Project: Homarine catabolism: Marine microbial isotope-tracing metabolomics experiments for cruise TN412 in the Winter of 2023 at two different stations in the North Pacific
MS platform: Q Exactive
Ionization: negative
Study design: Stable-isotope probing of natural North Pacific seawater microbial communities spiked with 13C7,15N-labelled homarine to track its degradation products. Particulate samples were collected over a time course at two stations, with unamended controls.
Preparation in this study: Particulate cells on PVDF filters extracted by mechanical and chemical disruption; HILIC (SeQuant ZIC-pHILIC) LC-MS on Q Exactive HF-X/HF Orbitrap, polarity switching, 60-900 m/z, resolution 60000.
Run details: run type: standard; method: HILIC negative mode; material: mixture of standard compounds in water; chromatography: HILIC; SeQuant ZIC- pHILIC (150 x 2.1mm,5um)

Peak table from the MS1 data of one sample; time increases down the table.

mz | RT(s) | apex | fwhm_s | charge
212.876 | 197 | 3.7e4 | 13 | -
226.984 | 197 | 3.6e4 | 13 | -
218.104 | 198 | 6.6e4 | 49 | -
122.054 | 198 | 6.3e4 | 8 | -
115.050 | 198 | 5.4e4 | 46 | -
241.084 | 198 | 5.2e4 | 12 | -
164.057 | 198 | 4.7e4 | 45 | -
162.030 | 198 | 3.8e4 | 7 | -
93.033 | 199 | 2.7e5 | 203 | -
120.019 | 199 | 8.5e4 | 21 | -
61.027 | 199 | 7.8e4 | 55 | -
283.637 | 199 | 4.4e4 | 20 | -
211.073 | 200 | 5.8e4 | 36 | -
65.997 | 201 | 4.0e5 | 30 | -
111.055 | 201 | 3.8e5 | 40 | -
97.039 | 201 | 2.7e5 | 15 | -
69.008 | 201 | 2.5e5 | 34 | -
99.019 | 201 | 2.3e5 | 28 | -
135.030 | 201 | 1.0e5 | 30 | -
84.027 | 201 | 9.5e4 | 9 | -
93.045 | 201 | 7.5e4 | 90 | -
199.062 | 201 | 4.8e4 | 8 | -
175.098 | 202 | 4.1e4 | 15 | -
151.039 | 202 | 3.6e4 | 11 | -
76.003 | 203 | 7.8e4 | 30 | -
230.104 | 203 | 6.8e4 | 20 | -
146.024 | 204 | 4.0e4 | 11 | -
76.987 | 205 | 4.0e5 | 6 | -
175.062 | 205 | 2.9e5 | 24 | -
172.062 | 205 | 2.2e5 | 39 | -
119.060 | 205 | 1.8e5 | 14 | -
190.073 | 205 | 1.7e5 | 12 | -
202.073 | 205 | 1.6e5 | 31 | -
187.062 | 205 | 1.4e5 | 32 | -
110.043 | 205 | 1.4e5 | 27 | -
184.062 | 205 | 1.3e5 | 25 | -
188.093 | 205 | 9.7e4 | 33 | -
158.035 | 205 | 6.9e4 | 19 | -
119.048 | 205 | 6.6e4 | 34 | -
196.062 | 205 | 6.2e4 | 78 | -
